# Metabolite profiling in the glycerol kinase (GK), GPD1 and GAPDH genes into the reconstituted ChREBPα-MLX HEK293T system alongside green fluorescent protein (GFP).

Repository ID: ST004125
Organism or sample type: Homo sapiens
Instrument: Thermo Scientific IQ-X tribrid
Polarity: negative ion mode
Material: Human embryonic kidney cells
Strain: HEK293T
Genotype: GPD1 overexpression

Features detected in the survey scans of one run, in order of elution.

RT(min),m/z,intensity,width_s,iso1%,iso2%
14.95,196.956,2.2e4,17,-,-
14.95,628.828,2.0e4,12,-,-
14.95,102.990,2.0e4,28,-,-
14.95,315.898,2.0e4,12,-,-
14.95,645.289,1.9e4,11,-,-
14.95,124.002,1.9e4,21,-,-
14.95,145.983,1.9e4,17,-,-
14.95,216.971,1.9e4,15,-,-
14.95,392.855,1.9e4,15,-,-
14.95,150.962,1.8e4,20,-,-
14.95,376.884,1.8e4,11,-,-
14.95,383.889,1.8e4,12,-,-
14.95,134.973,1.7e4,18,-,-
14.95,726.777,1.7e4,8,-,-
14.95,692.781,1.6e4,11,-,-
14.95,600.815,1.5e4,11,-,-
14.95,354.892,1.5e4,9,-,-
14.95,845.223,1.4e4,6,85,-
14.95,468.855,1.4e4,12,-,-
14.97,376.907,1.9e5,15,6,-
14.97,673.765,1.9e5,8,16,-
14.97,227.948,1.8e5,17,9,-
14.97,652.788,1.5e5,14,26,26
14.97,314.900,1.4e5,14,-,-
14.97,206.950,1.4e5,15,-,-
14.97,348.387,1.3e5,14,50,-
14.97,272.922,1.1e5,17,-,-
14.97,746.744,1.1e5,8,19,-
14.97,343.896,1.0e5,15,-,-
14.97,480.853,8.5e4,14,-,-
14.97,799.726,7.1e4,8,28,-
14.97,832.711,6.5e4,8,-,-
14.97,852.708,5.3e4,6,-,-
14.97,182.989,5.0e4,17,-,-
14.97,885.694,4.9e4,6,-,-
14.97,190.955,4.2e4,15,-,-
14.97,588.835,4.2e4,14,-,-
14.97,244.963,3.8e4,17,-,-
14.97,295.405,3.8e4,12,-,-
14.97,449.861,3.5e4,14,-,-
14.97,81.991,3.3e4,23,-,-
14.97,737.416,3.2e4,8,-,-
14.97,138.999,3.2e4,20,-,-
14.97,199.955,3.2e4,17,-,-
14.97,905.690,3.2e4,9,-,-
14.97,694.263,3.0e4,8,105,-
14.97,724.085,3.0e4,8,-,-
14.97,759.407,2.9e4,5,-,-
14.97,296.919,2.7e4,15,-,-
14.97,688.764,2.7e4,9,-,-
14.97,698.271,2.6e4,9,-,-
14.97,938.676,2.3e4,5,-,-
14.97,865.371,2.2e4,6,-,-
14.97,362.891,2.2e4,15,-,-
14.97,334.920,2.2e4,14,-,-
14.97,794.728,2.2e4,8,-,-
14.97,188.931,2.2e4,15,-,-
14.97,188.949,2.1e4,18,-,-
14.97,356.904,2.0e4,12,-,-
14.97,355.901,2.0e4,12,-,-
14.97,830.050,2.0e4,6,-,-
14.97,714.765,2.0e4,6,-,-
14.97,555.825,1.9e4,11,-,-
14.97,780.232,1.9e4,9,100,-
14.97,305.920,1.9e4,14,-,-
14.97,843.381,1.9e4,8,-,-
14.97,252.943,1.8e4,15,-,-
14.97,83.724,1.6e4,12,-,-
15.00,620.783,2.0e5,9,14,-
15.00,840.698,1.9e5,8,-,-
15.00,640.779,1.8e5,8,20,-
15.00,693.761,1.5e5,8,21,-
15.00,726.747,1.4e5,8,18,-
15.00,567.801,1.2e5,9,16,-
15.00,587.797,1.1e5,9,13,-
15.00,779.729,8.7e4,8,22,-
15.00,461.837,5.9e4,9,-,-
15.00,807.712,5.3e4,8,26,-
15.00,312.914,5.0e4,11,-,-
15.00,774.727,3.6e4,9,-,-
15.00,727.249,2.8e4,6,90,-
15.00,228.942,2.7e4,18,-,-
15.00,621.285,2.7e4,6,100,-
15.00,534.815,2.7e4,8,-,-
15.00,880.690,2.6e4,6,-,-
15.00,674.267,2.5e4,6,124,-
15.00,141.017,2.5e4,18,-,-
15.00,662.774,2.5e4,8,-,-
15.00,946.663,2.2e4,6,-,-
15.00,747.245,2.1e4,6,99,-
15.00,641.281,2.0e4,9,-,-
15.00,294.919,1.9e4,15,-,-
15.00,628.798,1.9e4,8,-,-
15.00,568.303,1.8e4,8,104,-
15.00,842.699,1.7e4,8,-,-
15.00,800.228,1.7e4,6,118,-
15.00,188.947,1.6e4,14,-,-
15.00,681.781,1.5e4,6,-,-
15.00,334.914,1.5e4,12,-,-
15.03,734.734,2.0e5,9,-,-
